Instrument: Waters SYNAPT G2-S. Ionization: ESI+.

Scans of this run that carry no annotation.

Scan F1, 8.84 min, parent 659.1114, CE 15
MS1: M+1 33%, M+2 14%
109.1020:7
121.0247:4
121.0291:13
122.0303:4
149.0235:100
150.0253:5
179.0805:5
185.9593:14
187.9562:4
193.0483:75
194.0495:5
201.9329:26
203.9329:6
237.0697:10
237.0755:44
238.0802:6
257.1153:4
301.1390:7
302.1358:4
302.1436:4
325.0658:5
341.0583:13
341.0686:17
342.0670:8
348.9301:8
385.0871:9
385.0951:10
429.1070:3
429.1149:10
495.9163:3
518.2402:4
533.0993:5
533.1104:4
616.1520:4
659.1047:5
659.1207:4

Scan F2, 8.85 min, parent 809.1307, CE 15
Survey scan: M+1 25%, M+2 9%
109.1011:4
146.0608:3
147.9979:3
171.0447:7
184.0708:7
185.9588:31
193.0459:6
201.9358:5
235.9536:3
237.0704:4
237.0789:6
310.9727:3
324.3262:3
350.9182:3
385.0910:5
418.1677:4
435.1805:4
435.9745:3
435.9823:6
473.8478:3
560.2481:4
561.0049:3
561.0239:3
589.2171:4
640.7366:3
745.3789:5
761.3448:3
807.0259:3
807.1171:3
807.1378:7
809.1290:100

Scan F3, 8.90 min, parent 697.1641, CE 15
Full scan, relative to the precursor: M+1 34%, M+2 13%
112.0841:1
115.9620:1
188.0496:1
193.0484:1
195.1097:1
201.9364:1
208.0707:1
234.0741:1
267.0562:1
284.9138:1
299.9005:1
311.2949:1
332.7444:1
335.2050:1
347.4078:1
386.9646:1
406.8087:1
442.1389:1
451.0650:1
485.4606:1
485.7127:1
492.5792:1
505.6078:1
533.2222:1
533.9562:2
537.5771:1
539.4778:1
621.1588:1
627.2903:1
652.3637:1
654.8569:1
661.6053:1
666.7849:2
680.9056:1
695.4261:2
697.1633:100

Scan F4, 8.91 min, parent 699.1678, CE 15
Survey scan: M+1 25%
121.0287:7
126.0207:37
149.0215:20
169.1399:6
193.0513:15
229.9660:8
233.7933:7
237.0764:7
247.1192:11
253.0505:6
263.1208:6
273.1481:7
308.1717:8
341.0647:12
345.1166:6
420.1998:7
493.1791:9
506.1638:10
530.3687:7
532.4601:9
534.1812:6
549.9320:7
553.2499:11
557.2438:9
577.1248:18
577.1333:7
589.3472:8
604.1275:9
621.1647:7
629.1706:7
657.2820:11
672.3060:8
676.3397:7
683.1830:8
690.3709:9
699.1694:100

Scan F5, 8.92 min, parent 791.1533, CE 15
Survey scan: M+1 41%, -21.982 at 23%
185.9632:1
207.0632:1
791.1529:100

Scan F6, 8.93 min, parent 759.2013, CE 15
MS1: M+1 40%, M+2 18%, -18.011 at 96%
109.1014:17
147.0657:24
149.0231:87
150.0465:9
184.0730:41
193.0494:49
207.0321:19
221.0850:31
257.1140:31
267.0020:12
267.9992:10
281.0510:100
282.0499:38
301.1372:29
301.1473:32
302.1470:12
324.9843:15
326.9667:14
341.0162:54
341.0653:33
342.0181:11
343.0144:25
355.0713:16
416.0313:11
429.0891:20
430.0850:10
467.1610:23
467.1685:12
468.1628:8
504.1068:9
723.2747:12
724.2750:12
741.2719:12
741.2900:52
742.2906:43
759.1984:75

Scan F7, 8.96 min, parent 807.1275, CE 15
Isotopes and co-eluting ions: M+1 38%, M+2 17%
124.9992:1
146.9817:1
149.0238:1
149.0621:1
184.0743:3
186.1793:1
193.0495:2
207.0682:1
212.0565:1
215.0340:1
237.0795:1
273.7034:1
330.0157:1
396.9788:1
409.4082:1
479.2248:1
485.0075:1
535.6878:1
584.9119:1
588.9942:1
609.0769:1
681.2079:1
705.1512:1
719.2658:1
745.6970:1
746.3207:1
779.2412:1
783.6085:1
783.8238:1
787.2359:1
797.8769:1
804.4142:1
807.1263:100

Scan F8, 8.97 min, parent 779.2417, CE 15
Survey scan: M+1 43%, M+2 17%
184.0714:5
193.0480:2
207.0680:1
283.2596:2
377.2140:3
378.2120:2
405.2066:1
440.8446:1
490.2955:8
517.3026:2
518.3018:2
519.2985:1
536.2986:5
536.3179:1
564.0901:1
575.2775:1
601.3400:1
619.3302:10
619.3458:8
620.3402:9
647.3254:2
647.3405:2
648.3391:1
649.3356:1
665.3433:4
666.3534:1
690.3771:6
691.3588:1
691.3758:1
691.3850:3
721.4654:1
762.3575:10
762.3727:4
763.3657:5
764.3635:3
779.2416:100

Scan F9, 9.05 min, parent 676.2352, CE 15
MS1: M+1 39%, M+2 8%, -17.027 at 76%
109.1015:9
121.0284:15
122.0322:2
139.0390:3
149.0233:89
150.0267:7
193.0488:73
194.0513:9
239.1102:2
257.1162:20
258.1242:2
297.0364:3
301.1422:27
302.1466:7
302.1537:3
325.0722:3
341.0645:33
342.0625:4
342.0715:2
385.0900:52
386.0936:10
387.0938:3
493.1854:10
533.1044:19
534.1092:6
641.1961:11
641.2109:4
642.2024:4
659.2070:100
660.2090:43
661.2014:3
661.2174:9

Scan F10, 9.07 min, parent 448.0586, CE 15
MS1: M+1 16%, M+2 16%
105.0667:16
110.0250:17
120.0829:33
140.0185:18
149.0211:24
149.0258:54
152.8385:19
171.1145:36
182.0842:18
182.1020:33
191.1039:18
193.0513:100
221.1078:17
222.0450:17
223.0587:17
237.0718:44
238.0811:20
240.1152:21
250.0873:25
250.0950:16
268.0482:55
268.0531:19
290.0332:31
303.3575:20
304.9887:24
305.1867:21
307.3219:18
314.0737:18
325.0726:18
341.0613:57
341.2340:22
385.0894:26
386.0887:20
392.1584:29
393.1831:19
448.0553:46

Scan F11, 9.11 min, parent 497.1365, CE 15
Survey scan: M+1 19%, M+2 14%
127.0324:7
164.9879:26
180.9828:16
182.9801:2
186.1054:28
194.0162:5
208.9788:5
209.0192:2
209.0369:5
224.0614:8
268.0506:100
269.0529:11
270.0471:11
322.9831:2

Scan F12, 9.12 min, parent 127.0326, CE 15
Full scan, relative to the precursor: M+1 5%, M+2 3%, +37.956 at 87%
117.5714:16
127.0322:100

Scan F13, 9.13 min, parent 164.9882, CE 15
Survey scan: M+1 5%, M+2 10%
130.1922:100
130.2367:62
140.0360:82

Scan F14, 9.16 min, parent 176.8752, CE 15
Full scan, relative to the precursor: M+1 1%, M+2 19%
100.0686:19
101.9981:17
103.0569:26
103.0791:32
107.0872:24
107.8983:21
107.9042:22
108.0386:25
108.0573:32
108.1072:26
108.1367:20
110.1308:19
110.8869:17
115.1022:28
117.0554:47
118.0851:27
122.0980:41
122.1038:21
122.1255:44
122.8960:20
126.9515:25
132.8425:34
134.1425:25
134.8376:21
134.8711:25
134.9725:19
143.9899:19
147.1113:35
153.8824:26
162.8129:25
163.9503:19
164.1425:29
169.8734:24
175.1460:20
176.8715:41
176.8773:100

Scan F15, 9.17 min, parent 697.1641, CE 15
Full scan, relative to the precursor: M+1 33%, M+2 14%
110.0731:3
153.0618:2
160.9014:3
167.0735:2
176.8760:64
177.2071:2
178.8736:11
180.8725:4
181.0974:2
232.2719:2
242.8984:2
250.9042:2
267.1099:2
272.1703:2
311.2893:2
314.7869:2
326.8624:2
352.0910:3
370.7538:2
386.7452:2
403.8689:2
436.7265:4
487.2087:2
501.8576:2
501.9163:2
522.6182:3
539.6792:2
588.0751:3
590.6155:3
591.8309:2
619.8528:3
677.2184:2
680.2955:2
687.3158:3
694.8228:2
697.1641:100

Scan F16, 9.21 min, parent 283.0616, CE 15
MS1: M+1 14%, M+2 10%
112.1111:15
135.0305:8
142.0709:7
145.0742:7
178.9666:14
195.9899:7
196.9976:12
207.0187:23
207.0270:4
208.0260:100
208.0346:13
208.0915:8
209.0165:9
209.0351:12
210.0224:7
220.1037:7
222.0416:10
242.8939:8
248.8445:19
250.1293:8
250.9632:7
250.9736:7
251.9716:13
251.9849:9

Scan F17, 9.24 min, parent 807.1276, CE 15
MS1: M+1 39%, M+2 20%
176.8754:100
178.8732:22
314.7856:16
316.7790:6
316.7885:5
370.7508:11
372.7522:3
412.7644:6
414.7586:7
452.6971:12
454.6981:7
468.7237:2
468.7363:3
470.7296:2
550.6733:6
807.1271:61

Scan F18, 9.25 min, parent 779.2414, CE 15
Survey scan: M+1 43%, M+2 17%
176.8751:100
178.8712:9
178.8758:4
314.7838:9
388.7161:6
452.6916:3
452.7004:8
486.6969:3
590.6096:4
592.6055:2
715.5034:2
730.5089:3
779.2321:32
779.2479:53

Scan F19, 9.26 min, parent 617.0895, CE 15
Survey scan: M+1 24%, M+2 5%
121.0267:3
121.0315:3
149.0228:17
149.0285:3
175.0360:2
176.8754:100
178.8682:10
178.8758:30
193.0511:20
194.0551:4
222.9967:3
224.1078:3
231.0496:4
235.0812:3
237.0751:3
250.8054:3
251.8523:4
251.9519:2
254.8906:2
300.0023:6
308.0113:2
312.8063:3
313.0668:5
314.7906:5
322.9284:3
341.0601:2
343.9849:3
385.0824:4
402.0637:2
403.1653:4
411.1131:5
454.6961:8
499.5968:3
522.1016:2
577.1290:12
595.8617:2

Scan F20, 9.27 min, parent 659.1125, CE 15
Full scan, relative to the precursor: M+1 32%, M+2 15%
136.9423:5
138.0921:3
149.0232:78
176.8746:100
176.8822:17
177.0541:5
178.8737:42
193.0488:42
194.0488:5
246.9853:4
257.1079:3
299.0439:6
314.7891:4
341.0661:9
349.2339:3
385.0851:4
385.0952:5
452.6963:12
454.6916:23
454.7025:4
456.6888:3
477.7475:3
512.6620:4
533.0947:3
533.1205:4
534.1069:6
566.4154:4
571.2938:5
590.5971:4
590.6113:3
617.1910:3
618.9884:5
648.5658:3
648.6535:4
650.6497:3
659.1132:23

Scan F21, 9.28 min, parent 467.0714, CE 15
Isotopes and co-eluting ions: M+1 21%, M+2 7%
176.8748:100
178.8737:2
314.7820:3

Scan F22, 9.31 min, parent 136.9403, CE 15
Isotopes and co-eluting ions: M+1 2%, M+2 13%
107.0309:89
119.0607:93
120.0817:100

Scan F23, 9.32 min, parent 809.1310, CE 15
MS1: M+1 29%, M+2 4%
176.8750:100
177.8815:2
178.8732:40
314.7873:16
316.7837:14
318.7836:6
370.7508:10
372.7535:8
412.7644:7
414.7574:6
416.7509:3
416.7591:2
452.6988:17
454.6891:3
454.6982:5
468.7281:3
470.7266:4
508.6667:3
512.7424:3
550.6745:3
552.6698:3
592.6030:3
807.1384:2
809.1392:24

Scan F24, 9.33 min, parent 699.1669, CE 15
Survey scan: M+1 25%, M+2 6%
112.8954:5
136.9398:6
149.0216:4
176.8755:100
177.2024:2
177.8788:6
178.8726:27
178.8790:7
180.8729:3
209.0076:5
223.7620:2
240.8974:2
249.8321:2
271.9644:2
284.8890:5
285.8829:2
306.7702:2
306.9874:2
314.7820:2
379.2484:3
436.7304:6
438.7222:3
440.7207:3
452.6981:6
493.4623:3
536.6920:2
544.3490:2
557.0184:2
574.6352:3
576.6352:5
590.6070:4
604.1944:3
681.8229:4
688.5707:2
690.3110:3
699.1627:11

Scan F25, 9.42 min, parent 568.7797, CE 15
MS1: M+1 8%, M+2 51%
176.8749:100
178.8729:17

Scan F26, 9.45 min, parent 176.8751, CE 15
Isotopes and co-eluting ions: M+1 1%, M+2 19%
101.9750:31
109.9214:24
111.8914:30
114.8490:30
115.9125:60
118.8509:50
120.8512:24
122.9246:100
123.9086:30
126.9805:33
127.8326:33
130.8501:25
131.9247:25
131.9523:46
132.8858:95
133.9861:57
134.1401:26
134.9874:24
138.9621:34
139.0187:25
140.1731:25
141.8678:29
141.9032:26
141.9167:28
141.9354:29
142.1772:44
142.8320:33
144.1465:32
155.8633:47
157.8331:41
160.9082:49
167.0645:32
171.1426:30
173.9360:40
174.1011:29
176.8744:59

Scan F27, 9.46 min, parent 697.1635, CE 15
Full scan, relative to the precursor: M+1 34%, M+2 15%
136.9412:5
176.8743:87
177.8783:2
178.8738:20
179.2095:3
192.8509:2
203.9321:2
208.8925:2
209.0068:5
284.8875:2
372.8212:2
434.0126:2
436.7166:7
438.7289:2
446.1265:3
452.6906:2
452.6991:4
474.9368:2
534.7039:2
536.6958:3
590.5995:2
632.6224:2
647.3178:2
665.2762:3
697.1652:100

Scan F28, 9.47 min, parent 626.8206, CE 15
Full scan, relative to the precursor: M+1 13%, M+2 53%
136.9402:100
138.9383:9
176.8749:25
178.8731:5
234.9168:37
236.9147:5
332.8925:2

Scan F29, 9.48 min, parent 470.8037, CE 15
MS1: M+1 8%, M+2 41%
176.8750:100
178.8731:18

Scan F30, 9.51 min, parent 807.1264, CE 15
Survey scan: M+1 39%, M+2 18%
176.8747:100
178.8736:36
314.7859:29
316.7844:21
318.7823:3
370.7547:7
372.7497:4
412.7564:4
412.7648:9
414.7614:14
416.7563:3
452.6958:11
454.6940:6
454.7036:2
468.7198:3
468.7347:3
512.7390:4
552.6672:2
566.7025:3
568.7081:2
590.6021:3
594.6039:3
610.7160:2
807.1255:68

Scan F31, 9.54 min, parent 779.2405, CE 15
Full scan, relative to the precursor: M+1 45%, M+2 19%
176.8757:90
178.8734:17
289.0337:2
314.7866:5
316.7841:2
370.7537:2
388.7229:3
390.7188:5
412.7621:2
435.0080:3
452.6946:8
454.6957:3
486.6964:5
488.6947:2
590.6255:2
592.6055:2
594.6013:2
690.5859:2
728.5220:2
779.2416:100

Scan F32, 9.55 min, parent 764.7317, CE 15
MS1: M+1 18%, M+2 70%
176.8750:100
178.8730:14
314.7845:8
372.8294:6
412.7616:5

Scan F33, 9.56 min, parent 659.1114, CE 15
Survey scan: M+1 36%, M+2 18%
109.1015:5
121.0280:5
136.9400:3
137.9422:2
149.0225:31
150.0278:4
165.9653:3
165.9696:4
176.8752:100
178.8746:26
193.0484:26
283.8954:2
301.1411:3
325.0650:2
341.0641:10
385.0894:2
431.1465:3
452.6881:5
452.6986:3
454.6917:8
454.6998:2
533.1029:2
552.6771:3
590.6075:9
592.6042:4
659.1191:4

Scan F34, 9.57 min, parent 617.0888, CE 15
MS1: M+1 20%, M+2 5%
112.0764:3
129.0998:3
140.8467:2
149.0205:5
149.0259:3
154.0884:3
158.1011:3
162.9002:2
176.8755:100
177.1163:3
178.8726:39
190.8948:2
193.0507:4
206.9291:3
213.9241:2
222.8272:2
228.1012:3
248.0282:3
250.8037:2
288.8746:3
295.8775:4
301.9581:3
312.9384:2
314.7825:2
346.8962:2
384.7811:6
416.7863:2
419.9225:3
429.1165:3
452.6952:5
457.9273:2
511.7465:3
550.6769:2
577.0759:3
577.1384:9
617.0900:3

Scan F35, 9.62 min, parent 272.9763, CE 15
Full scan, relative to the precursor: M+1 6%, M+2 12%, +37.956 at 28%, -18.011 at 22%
105.0186:22
121.0844:27
125.1033:25
134.9249:45
134.9520:53
136.9407:100
138.0207:34
142.0292:25
149.0688:30
150.9156:29
152.9330:26
155.0386:45
157.0480:100
166.0323:27
167.0841:38
170.0319:21
176.9369:21
179.0811:33
191.0791:26
195.0761:34
214.0992:34
215.1546:44
232.1526:55
234.1843:26
236.9507:55
243.0868:37
245.8239:22

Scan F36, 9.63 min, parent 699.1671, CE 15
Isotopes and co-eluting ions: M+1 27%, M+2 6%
129.1732:6
149.0231:10
176.8755:100
177.0579:10
178.8750:18
180.8766:9
193.0483:12
236.1023:7
237.0751:7
243.9453:12
245.9429:7
272.9731:8
281.8940:10
283.8989:12
310.9217:8
310.9335:8
355.0715:8
363.9911:10
364.9900:8
365.9807:13
365.9894:7
367.7602:7
408.9071:11
455.1289:7
464.7255:6
502.8493:6
539.8114:9
564.8142:6
577.1369:6
599.2462:6
599.9953:7
607.3639:7
665.0354:7
680.8149:6
697.1675:8
699.1736:30

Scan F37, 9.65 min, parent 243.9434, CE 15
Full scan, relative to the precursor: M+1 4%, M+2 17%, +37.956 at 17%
101.0443:38
102.8870:50
103.8523:40
110.8742:34
113.1081:90
114.0831:100
119.9986:57
120.9334:41
123.8886:66
124.0554:34
133.8885:44
140.9063:42
142.0548:47
142.9527:37
148.8285:32
149.8850:35
154.0497:44
159.8719:38
163.8626:38
163.9995:40
164.8797:43
165.0087:41
167.8903:32
167.9049:34
173.9073:40
184.0905:75
185.0969:65
186.1253:72
188.0886:47
190.1176:40
197.8707:47
198.8642:90
202.0789:34
203.1151:39
205.1182:43
223.1925:32

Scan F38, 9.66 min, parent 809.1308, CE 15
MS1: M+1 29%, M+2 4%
135.9590:5
176.8752:42
177.1342:4
178.8721:9
193.0486:4
201.9323:4
237.0735:5
243.9417:9
281.9002:6
283.8931:5
283.9057:6
309.2814:4
312.1592:4
323.6591:4
349.8219:4
363.9913:4
368.1688:4
424.7661:4
429.1193:5
470.8990:4
499.1927:3
510.8685:4
515.9006:4
538.6599:3
552.9002:5
590.6611:4
591.8550:4
606.9301:4
609.5244:4
637.1987:4
691.5140:4
710.3593:7
806.0728:6
807.1118:4
807.1309:14
809.1269:100

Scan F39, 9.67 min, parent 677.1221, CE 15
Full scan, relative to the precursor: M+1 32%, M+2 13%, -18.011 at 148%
109.1016:15
121.0291:24
149.0235:100
150.0264:15
150.0294:7
176.8753:28
193.0485:89
194.0561:4
239.1083:5
243.1398:4
243.9438:7
257.1139:10
258.1180:4
258.1245:4
301.1419:38
302.1454:15
310.9337:5
325.0694:6
341.0614:28
341.0674:15
342.0688:9
363.9877:5
385.0890:60
386.0932:22
493.1811:6
533.0991:12
533.1114:6
534.1052:5
551.3281:4
641.1913:5
642.1950:4
659.2084:81
660.2094:64
661.2053:11
661.2227:5
677.1119:9

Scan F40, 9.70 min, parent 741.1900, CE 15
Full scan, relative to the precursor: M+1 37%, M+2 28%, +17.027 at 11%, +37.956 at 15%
109.1002:17
121.0281:13
130.1092:11
139.0368:10
149.0218:92
160.9022:8
169.1360:14
176.8748:73
178.8718:11
193.0472:40
243.9460:27
257.1118:10
258.1270:13
297.8966:11
301.1418:14
322.0039:9
322.7217:10
327.2026:8
341.0749:9
363.9873:22
423.1384:9
432.1496:9
440.1078:9
467.1584:10
467.1713:10
472.5714:9
517.1545:10
570.7323:10
597.7252:10
609.2500:9
627.8151:12
646.9790:10
657.3343:9
709.3810:8
741.1827:100
741.1991:48
